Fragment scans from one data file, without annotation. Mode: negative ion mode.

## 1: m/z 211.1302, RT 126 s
  [41.0031] 81
  [57.0286] 81
  [61.9844] 1000
  [72.9940] 81
  [101.0573] 71
  [115.0718] 166
  [134.0274] 71
  [152.0362] 71
  [181.0450] 71
  [194.0293] 81

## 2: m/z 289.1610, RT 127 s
  [81.0325] 152
  [83.0454] 1000
  [87.0078] 152
  [89.0150] 65
  [98.9542] 378
  [100.9305] 378
  [121.0287] 65
  [176.0212] 65
  [213.0396] 65
  [227.2007] 638
  [287.3470] 65

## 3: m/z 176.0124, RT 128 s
  [41.0130] 161
  [68.0221] 1000
  [79.9563] 123
  [80.9605] 384
  [133.9884] 59

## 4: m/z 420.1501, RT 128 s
  [59.0141] 197
  [61.9866] 1000
  [89.0189] 197
  [180.0251] 172
  [200.0674] 172
  [227.2004] 598
  [279.2330] 172
  [376.2118] 172

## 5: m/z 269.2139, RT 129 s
  [59.0109] 1000
  [77.0352] 36
  [87.0063] 56
  [121.0222] 36
  [157.0907] 56
  [251.1959] 56

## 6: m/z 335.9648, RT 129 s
  [41.9946] 62
  [58.0022] 62
  [59.0109] 185
  [68.9928] 62
  [75.0071] 62
  [86.9998] 62
  [96.9546] 62
  [108.0514] 54
  [112.9892] 123
  [112.9982] 123
  [220.0483] 54
  [247.9646] 62
  [250.1189] 54
  [258.1797] 62
  [264.9619] 1000
  [273.0640] 54
  [278.2188] 62
  [292.0893] 62
  [320.0264] 54

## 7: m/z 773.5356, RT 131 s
  [152.9921] 11
  [279.2181] 15
  [279.2274] 94
  [280.2271] 11
  [281.2426] 166
  [281.2708] 7
  [283.2508] 11
  [417.2339] 7
  [509.2729] 7
  [710.4818] 11
  [713.5254] 7
  [769.4968] 15
  [771.0505] 7
  [773.5263] 1000

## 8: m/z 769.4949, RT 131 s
  [152.9927] 5
  [277.2113] 58
  [278.2144] 5
  [279.2262] 129
  [281.2390] 27
  [489.2472] 5
  [507.2665] 9
  [719.5450] 5
  [767.0775] 7
  [769.5002] 1000

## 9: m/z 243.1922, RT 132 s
  [41.9955] 123
  [51.0199] 53
  [59.0109] 1000
  [61.9822] 60
  [61.9855] 184
  [68.9952] 184
  [83.0467] 60
  [85.0622] 123
  [108.9737] 53
  [112.9819] 539
  [123.8915] 53
  [155.0438] 60
  [155.1311] 123
  [195.0097] 53
  [225.1412] 60
  [241.1828] 60

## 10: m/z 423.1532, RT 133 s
  [59.0077] 178
  [61.9833] 541
  [61.9888] 1000
  [196.9838] 156
  [231.0466] 156
  [292.0824] 156
  [361.3459] 156

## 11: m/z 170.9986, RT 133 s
  [41.9985] 68
  [59.0112] 68
  [59.0166] 173
  [75.0098] 68
  [79.9553] 34
  [79.9653] 34
  [96.9605] 1000
  [127.0585] 28
  [143.0665] 68

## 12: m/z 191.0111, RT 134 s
  [43.0163] 66
  [59.0110] 721
  [61.0206] 133
  [71.0107] 99
  [75.0205] 99
  [79.9526] 133
  [79.9563] 551
  [87.0025] 33
  [87.0052] 166
  [119.0503] 28
  [124.0025] 1000

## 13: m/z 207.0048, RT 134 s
  [44.9958] 30
  [59.0109] 1000
  [72.0073] 24
  [79.9563] 27
  [80.9643] 67
  [121.9874] 57
  [124.0071] 28
  [179.9951] 109

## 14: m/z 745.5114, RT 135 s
  [152.9928] 12
  [253.2153] 18
  [255.2263] 50
  [279.2287] 141
  [281.2439] 37
  [282.2471] 18
  [283.2592] 7
  [284.2636] 9
  [391.2174] 12
  [483.2641] 9
  [745.5062] 1000

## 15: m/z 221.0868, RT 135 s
  [50.0009] 66
  [59.0142] 1000
  [73.0240] 231
  [78.9546] 66
  [80.9644] 76
  [133.0305] 76

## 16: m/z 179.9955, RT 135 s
  [41.9964] 81
  [45.9894] 124
  [59.0088] 40
  [60.0175] 40
  [61.9855] 1000
  [66.0156] 40
  [68.9894] 81
  [79.9500] 81
  [91.0196] 81
  [106.9778] 124
  [121.0286] 81
  [135.0380] 81
  [135.0446] 164

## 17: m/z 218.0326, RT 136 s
  [40.9987] 21
  [41.0005] 97
  [41.9955] 21
  [44.9949] 21
  [55.0177] 31
  [56.0108] 51
  [56.9958] 236
  [57.0318] 51
  [59.0120] 347
  [61.9877] 31
  [71.0119] 41
  [72.9929] 81
  [83.0096] 41
  [84.9885] 31
  [87.0052] 1000
  [99.0059] 41
  [100.9840] 559
  [124.0040] 31
  [127.9962] 31
  [157.1244] 21

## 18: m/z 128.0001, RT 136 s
  [41.9964] 1000
  [66.0008] 428
  [82.0169] 428

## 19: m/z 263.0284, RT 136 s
  [40.0173] 92
  [59.0077] 92
  [59.0142] 280
  [65.9996] 80
  [71.0509] 92
  [72.9893] 280
  [96.9561] 92
  [99.9995] 280
  [111.0027] 80
  [115.0703] 1000
  [116.0204] 80
  [120.0105] 188
  [147.9964] 92
  [163.0837] 80
  [196.0280] 80
  [222.9552] 92
  [222.9719] 468

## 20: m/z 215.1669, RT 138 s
  [45.9923] 141
  [57.0307] 141
  [59.0131] 629
  [61.9855] 512
  [69.0337] 59
  [72.9880] 218
  [72.9940] 1000
  [83.0479] 141
  [87.0064] 388
  [96.9547] 71
  [155.0228] 71
  [169.1538] 71
  [169.1575] 218
  [187.0672] 71

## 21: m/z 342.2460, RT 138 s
  [44.9958] 164
  [59.0088] 803
  [59.0174] 197
  [61.9844] 1000
  [71.0095] 197
  [84.0508] 197
  [96.9588] 164
  [127.9978] 197
  [147.0183] 164
  [153.0014] 164
  [212.1415] 164
  [257.0450] 164
  [281.2532] 606
  [300.2651] 164

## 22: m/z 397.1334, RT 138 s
  [59.0120] 127
  [61.9855] 1000
  [179.9932] 39
  [279.2355] 26

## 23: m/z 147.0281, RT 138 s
  [40.9996] 37
  [55.0146] 37
  [59.0110] 543
  [61.9844] 1000
  [71.0131] 56
  [75.0047] 75
  [83.0109] 37

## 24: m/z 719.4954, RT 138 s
  [227.2007] 9
  [253.2151] 130
  [255.2329] 74
  [256.2314] 7
  [277.2137] 11
  [281.2461] 14
  [282.2517] 7
  [283.2590] 11
  [391.2144] 7
  [465.2652] 9
  [483.2669] 9
  [719.4885] 1000

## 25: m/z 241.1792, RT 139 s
  [59.0099] 107
  [61.9866] 1000
  [65.0140] 107
  [66.0361] 107
  [74.9889] 107
  [79.9538] 144
  [87.0457] 31
  [93.0426] 144
  [100.0206] 35
  [121.0271] 31
  [125.0122] 72
  [151.0139] 72
  [167.0130] 35
  [182.0224] 31
  [183.9982] 993
  [208.9900] 72
  [223.1773] 35
  [225.0234] 179
  [241.1808] 72

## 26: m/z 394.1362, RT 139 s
  [59.0066] 98
  [59.0185] 98
  [61.9866] 1000
  [146.0706] 98
  [146.0824] 200
  [204.0282] 86
  [277.1226] 298
  [307.0617] 86

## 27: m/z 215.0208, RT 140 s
  [59.0133] 62
  [59.0187] 83
  [96.9604] 1000

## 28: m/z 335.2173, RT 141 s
  [44.9930] 329
  [73.0276] 329
  [73.0312] 329
  [87.0090] 1000
  [99.0044] 329
  [113.0176] 329
  [151.1069] 288
  [163.1499] 288
  [186.8581] 329
  [225.1812] 288
  [237.0154] 329
  [261.2321] 288
  [275.1710] 288
  [317.2042] 288
  [335.2167] 671

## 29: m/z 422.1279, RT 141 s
  [61.9866] 1000
  [130.0310] 53
  [146.0755] 134
  [217.1111] 26
  [244.1287] 22
  [277.1175] 873

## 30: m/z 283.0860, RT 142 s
  [59.0121] 1000
  [59.0174] 329
  [61.9878] 1000
  [75.0072] 287
  [95.0125] 287
  [106.9793] 287
  [117.0625] 287
  [139.0339] 287
  [165.0984] 287
  [238.9873] 287
  [265.2546] 671

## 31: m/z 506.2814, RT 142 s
  [152.9924] 137
  [224.0265] 67
  [281.2455] 1000

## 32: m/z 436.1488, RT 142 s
  [59.0109] 27
  [60.0110] 23
  [61.9855] 1000
  [243.1868] 27
  [277.1197] 54

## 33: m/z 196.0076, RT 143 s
  [40.0182] 27
  [41.9982] 155
  [67.9989] 27
  [122.9999] 36
  [152.9996] 1000
  [196.0043] 45

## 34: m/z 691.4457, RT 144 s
  [140.0115] 23
  [227.2004] 117
  [253.2104] 431
  [254.2138] 487
  [255.2259] 305
  [256.2243] 94
  [258.2314] 46
  [413.1984] 23
  [453.2621] 46
  [691.4362] 1000

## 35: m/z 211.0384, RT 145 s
  [55.0187] 21
  [57.0328] 42
  [59.0098] 83
  [61.9866] 360
  [63.9920] 42
  [64.0211] 42
  [65.0106] 1000
  [65.9962] 83
  [68.0105] 62
  [71.0095] 21
  [75.0095] 42
  [80.9592] 62
  [85.0286] 21
  [93.0114] 62
  [96.0051] 125
  [96.9588] 83
  [107.0126] 42
  [112.0071] 42
  [115.0702] 156
  [127.0060] 21
  [134.0420] 42
  [136.0376] 42
  [139.0107] 42
  [151.0103] 42
  [153.0256] 21
  [164.0274] 21
  [193.0222] 42

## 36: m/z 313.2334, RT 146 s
  [58.0065] 76
  [61.9822] 37
  [72.9880] 37
  [74.9889] 113
  [79.9625] 37
  [91.0183] 252
  [97.0638] 37
  [99.0812] 152
  [122.9719] 76
  [127.0693] 37
  [129.0858] 311
  [135.0495] 76
  [138.0002] 76
  [183.1389] 1000
  [187.1498] 33
  [195.1371] 152
  [217.1155] 33
  [251.2008] 37
  [255.2328] 76
  [277.1972] 37
  [277.2089] 113
  [293.2104] 33
  [295.2222] 215
  [313.2361] 446

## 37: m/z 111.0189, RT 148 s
  [41.9991] 1000

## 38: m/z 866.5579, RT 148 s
  [111.0160] 1000
  [688.4481] 31
  [688.4775] 148
  [693.4341] 47
  [693.4600] 62
  [718.5364] 31
  [792.5466] 90
  [792.5940] 47

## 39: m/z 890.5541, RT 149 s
  [111.0189] 1000
  [156.0340] 36
  [712.4824] 197
  [727.5485] 73
  [735.4869] 36
  [742.5352] 90
  [764.5140] 36
  [890.5475] 55

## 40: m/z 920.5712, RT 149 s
  [136.0017] 45
  [163.0138] 1000
  [165.0172] 22
  [727.5340] 33
  [742.5052] 33
  [742.5397] 45
  [920.5699] 56

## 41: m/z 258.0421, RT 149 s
  [41.9982] 500
  [58.9958] 245
  [61.9822] 245
  [73.9996] 245
  [79.9525] 214
  [87.0104] 500
  [108.0500] 500
  [111.0175] 1000
  [142.0293] 245
  [228.0070] 214

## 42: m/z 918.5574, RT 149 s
  [136.0033] 28
  [162.9368] 28
  [163.0138] 1000
  [740.4957] 57
  [740.5225] 97

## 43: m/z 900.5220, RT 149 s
  [117.0215] 92
  [136.0082] 138
  [141.0111] 92
  [146.9689] 45
  [163.0138] 1000
  [700.4864] 45
  [737.5017] 92

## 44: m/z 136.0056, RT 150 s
  [79.9550] 1000
  [80.9631] 553

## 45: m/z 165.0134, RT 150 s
  [81.9519] 390
  [82.9584] 1000
  [138.0000] 344
  [149.0099] 53

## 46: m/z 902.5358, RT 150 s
  [136.0032] 86
  [161.0954] 25
  [163.0136] 1000
  [714.4905] 25
  [739.4869] 57
  [739.5212] 143
  [740.5212] 57

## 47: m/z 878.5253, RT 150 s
  [89.0266] 35
  [96.9600] 72
  [117.0168] 89
  [136.0049] 171
  [146.9621] 35
  [163.0193] 1000
  [189.0107] 54
  [688.5039] 35
  [700.5316] 35
  [712.5025] 54
  [714.5187] 35
  [715.5129] 104
  [740.5310] 35
  [742.5368] 35

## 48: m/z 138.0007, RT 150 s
  [41.9946] 125
  [45.9923] 347
  [58.0289] 125
  [68.9975] 61
  [77.9666] 186
  [81.9507] 1000
  [81.9634] 186
  [82.9610] 850
  [95.9777] 186
  [108.0165] 61
  [111.9433] 61

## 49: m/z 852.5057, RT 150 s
  [80.9705] 48
  [96.9588] 226
  [122.9783] 48
  [136.0118] 169
  [163.0197] 1000
  [238.9994] 48
  [658.4765] 48
  [674.4930] 113
  [710.4802] 48
  [726.5499] 48
  [760.5626] 55
  [770.6053] 55
  [770.6326] 55
  [778.5790] 113
  [806.5347] 48
  [852.5116] 552

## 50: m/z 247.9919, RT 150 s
  [61.9855] 222
  [79.9525] 43
  [80.9631] 64
  [136.0033] 1000
  [148.0509] 21
  [163.0120] 21
  [176.9904] 32
  [184.0000] 699
  [191.0120] 32

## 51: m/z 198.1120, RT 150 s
  [59.0110] 61
  [60.0165] 30
  [61.9867] 76
  [96.9603] 30
  [99.0785] 30
  [125.0939] 30
  [127.1074] 61
  [171.0992] 1000
